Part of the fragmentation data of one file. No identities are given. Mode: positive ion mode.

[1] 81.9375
10-50%: 41.038
above 50% of base peak: 40.987, 55.935, 81.938

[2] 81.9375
below 10%: 55.017, 67.074
10-50%: 54.041, 81.935
above 50% of base peak: 67.041, 79.055

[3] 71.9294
below 10%: 53.041, 55.053, 55.957, 57.274
10-50%: 42.033, 44.050, 56.049, 57.057
above 50% of base peak: 55.935, 71.930

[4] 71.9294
below 10%: 43.953, 55.055, 55.956
10-50%: 42.034, 44.013, 56.049
above 50% of base peak: 44.050, 55.934, 57.058, 71.929

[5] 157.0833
below 10%: 53.939, 72.987
10-50%: 55.932, 83.929, 84.938, 94.945, 96.937, 116.971, 120.953
above 50% of base peak: 52.948

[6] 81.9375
below 10%: 41.065, 42.037
10-50%: 40.987, 67.938, 81.937
above 50% of base peak: 41.039

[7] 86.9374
below 10%: 44.993, 53.939, 57.941
10-50%: 45.033, 55.935
above 50% of base peak: 69.934, 70.942

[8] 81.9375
below 10%: 77.071
above 50% of base peak: 41.027, 41.039, 77.036, 80.058

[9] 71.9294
below 10%: 44.050, 44.151, 70.063
10-50%: 42.033, 55.054, 55.957, 56.051, 57.057
above 50% of base peak: 55.935, 71.929

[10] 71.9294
below 10%: 53.039, 55.956, 56.276, 57.056
10-50%: 42.034, 44.050, 55.054, 55.935
above 50% of base peak: 71.929

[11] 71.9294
below 10%: 54.055, 57.089
10-50%: 42.034, 44.050, 55.055, 55.957, 56.049
above 50% of base peak: 55.935, 57.057, 71.929

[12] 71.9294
below 10%: 55.956, 65.278
10-50%: 41.038, 42.034, 55.935, 56.050
above 50% of base peak: 44.050, 55.054, 57.057, 71.930

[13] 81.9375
below 10%: 40.989
10-50%: 41.005, 54.034, 65.034, 79.053
above 50% of base peak: 81.938

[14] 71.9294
below 10%: 44.195, 55.456, 56.049, 70.065
10-50%: 42.034, 55.054
above 50% of base peak: 44.050, 55.935, 57.057, 71.929

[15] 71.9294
10-50%: 42.035, 43.953, 55.054, 55.934, 55.956, 56.051, 57.058, 70.065
above 50% of base peak: 44.050, 71.930

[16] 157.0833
10-50%: 56.942, 82.940, 100.931, 106.063, 112.954, 115.938
above 50% of base peak: 52.948, 53.939, 83.930, 96.939

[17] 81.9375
above 50% of base peak: 53.940, 77.941

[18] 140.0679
10-50%: 51.940, 57.934, 80.944, 81.053, 83.932, 95.972, 96.077, 121.953, 140.066
above 50% of base peak: 54.947

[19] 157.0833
10-50%: 67.001, 68.942, 72.936, 72.987, 94.959, 120.941, 120.953
above 50% of base peak: 52.948, 53.939, 96.937

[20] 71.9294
below 10%: 41.235, 44.050, 56.343, 57.457
10-50%: 55.054, 56.050, 57.057
above 50% of base peak: 42.034, 55.935, 71.929

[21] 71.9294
below 10%: 43.953, 55.172, 56.050
10-50%: 42.034, 45.052, 55.055, 55.934, 57.056
above 50% of base peak: 44.050, 71.929

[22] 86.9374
below 10%: 42.966
10-50%: 45.034, 45.052, 53.938, 55.935, 56.943, 57.057, 86.938
above 50% of base peak: 69.934, 70.941

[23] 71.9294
below 10%: 53.039, 55.053, 56.135, 57.205
10-50%: 42.034, 44.050, 55.935, 56.049, 57.057
above 50% of base peak: 71.930

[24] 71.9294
below 10%: 42.142, 44.074, 55.084
10-50%: 42.033, 55.935, 56.050
above 50% of base peak: 44.050, 55.056, 57.057, 71.929

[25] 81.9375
above 50% of base peak: 65.038, 67.042

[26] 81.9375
10-50%: 77.037, 80.048
above 50% of base peak: 40.027, 67.043

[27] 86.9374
below 10%: 55.005, 55.935, 86.936
10-50%: 41.039, 53.939, 56.943
above 50% of base peak: 69.934, 70.941

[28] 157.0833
10-50%: 51.938, 56.964, 69.033, 96.958, 120.949, 123.105
above 50% of base peak: 52.948, 56.943, 83.930, 96.938

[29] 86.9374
below 10%: 55.935, 57.057, 57.934, 70.943, 86.935
10-50%: 43.019, 53.940, 56.942
above 50% of base peak: 69.934

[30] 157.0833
10-50%: 51.940, 53.940, 55.054, 66.947, 72.985, 82.981, 84.940
above 50% of base peak: 52.948, 96.936, 115.941

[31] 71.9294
below 10%: 40.257, 42.033, 55.957, 56.051
10-50%: 44.050, 55.054, 55.935, 57.058
above 50% of base peak: 71.929

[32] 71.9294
below 10%: 56.249, 56.934
10-50%: 44.050, 55.957, 56.049, 57.057, 71.930
above 50% of base peak: 42.034, 55.935

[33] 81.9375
below 10%: 79.963
10-50%: 55.018, 55.934, 79.943
above 50% of base peak: 41.040

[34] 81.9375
below 10%: 55.968, 56.990
10-50%: 54.946, 67.042, 79.940, 81.939
above 50% of base peak: 41.040, 42.043, 55.935, 56.965

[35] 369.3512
10-50%: 71.086, 81.071, 83.087, 95.085, 189.163, 203.180
above 50% of base peak: 135.116, 147.116, 161.132, 369.348

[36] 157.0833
10-50%: 72.985, 81.945, 84.936, 85.013, 92.966, 113.055, 116.974, 120.951
above 50% of base peak: 52.948, 96.937

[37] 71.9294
below 10%: 40.138, 43.953
10-50%: 42.034, 55.055, 55.956, 56.049, 71.929
above 50% of base peak: 44.050, 55.935, 57.057

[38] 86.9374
below 10%: 42.967
10-50%: 40.971, 43.018, 44.008, 53.940, 57.059, 57.934, 86.936
above 50% of base peak: 69.934, 70.942

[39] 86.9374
below 10%: 45.031
10-50%: 43.951, 44.048, 58.941, 71.954
above 50% of base peak: 69.934, 70.942

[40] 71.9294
below 10%: 40.233
10-50%: 42.034, 53.040, 55.054, 55.956, 56.049, 71.929
above 50% of base peak: 44.050, 55.934, 57.058

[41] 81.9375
below 10%: 67.040
10-50%: 55.937
above 50% of base peak: 41.039, 54.034, 55.028

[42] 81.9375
10-50%: 41.038
above 50% of base peak: 67.041, 67.949

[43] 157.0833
10-50%: 87.945, 94.973, 100.931, 116.976, 120.950
above 50% of base peak: 52.949, 56.942, 83.929, 96.937, 138.952

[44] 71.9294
below 10%: 44.073, 53.038
10-50%: 55.957, 56.049
above 50% of base peak: 42.035, 44.050, 55.055, 55.935, 57.058, 71.930

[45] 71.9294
below 10%: 42.033, 53.036, 55.956
10-50%: 55.934, 56.049
above 50% of base peak: 44.051, 55.055, 57.058, 71.930

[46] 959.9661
below 10%: 913.653
10-50%: 880.471, 914.403
above 50% of base peak: 959.971

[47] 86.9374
below 10%: 44.997, 53.940
10-50%: 42.966, 44.022, 56.051, 58.940, 70.942
above 50% of base peak: 69.934

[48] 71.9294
below 10%: 40.073, 56.049
10-50%: 42.034, 44.049, 55.054, 57.059
above 50% of base peak: 55.935, 71.929

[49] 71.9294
below 10%: 56.050, 56.935
10-50%: 42.033, 44.050, 55.055, 57.058
above 50% of base peak: 55.935, 71.930

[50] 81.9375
below 10%: 51.022, 55.934, 67.082
10-50%: 40.987, 54.040, 54.946, 79.941
above 50% of base peak: 67.042

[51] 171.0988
10-50%: 52.947, 56.944, 80.045, 84.081, 93.973, 98.976
above 50% of base peak: 96.937, 98.935, 98.947, 142.906

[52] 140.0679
below 10%: 53.939, 57.934
10-50%: 51.941, 53.000, 83.929, 95.973, 96.076, 98.936, 121.953
above 50% of base peak: 54.947

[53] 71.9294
below 10%: 44.074, 56.166
10-50%: 44.051, 55.054, 56.049
above 50% of base peak: 42.034, 55.935, 57.058, 71.930

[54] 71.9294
below 10%: 44.110, 44.567, 55.955
10-50%: 55.935, 56.050
above 50% of base peak: 42.034, 44.049, 55.054, 57.057, 71.929

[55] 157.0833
10-50%: 51.941, 52.948, 53.939, 56.941, 66.944, 68.943, 116.975, 124.956
above 50% of base peak: 96.937, 138.953

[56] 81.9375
below 10%: 41.057
10-50%: 79.942
above 50% of base peak: 41.037, 53.039, 67.041

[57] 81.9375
10-50%: 42.045, 80.051
above 50% of base peak: 49.987, 54.042, 56.967, 67.041

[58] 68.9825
below 10%: 68.983
10-50%: 41.002
above 50% of base peak: 42.034

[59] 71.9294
10-50%: 53.039, 55.959, 56.051, 56.107
above 50% of base peak: 42.034, 44.050, 55.055, 55.935, 57.058, 71.928

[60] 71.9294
below 10%: 42.056, 43.040
10-50%: 44.050, 55.055, 55.935, 55.958, 56.049
above 50% of base peak: 42.035, 57.057, 71.929

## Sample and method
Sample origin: Homo sapiens
Instrument: 6545 Q-TOF LC/MS
Data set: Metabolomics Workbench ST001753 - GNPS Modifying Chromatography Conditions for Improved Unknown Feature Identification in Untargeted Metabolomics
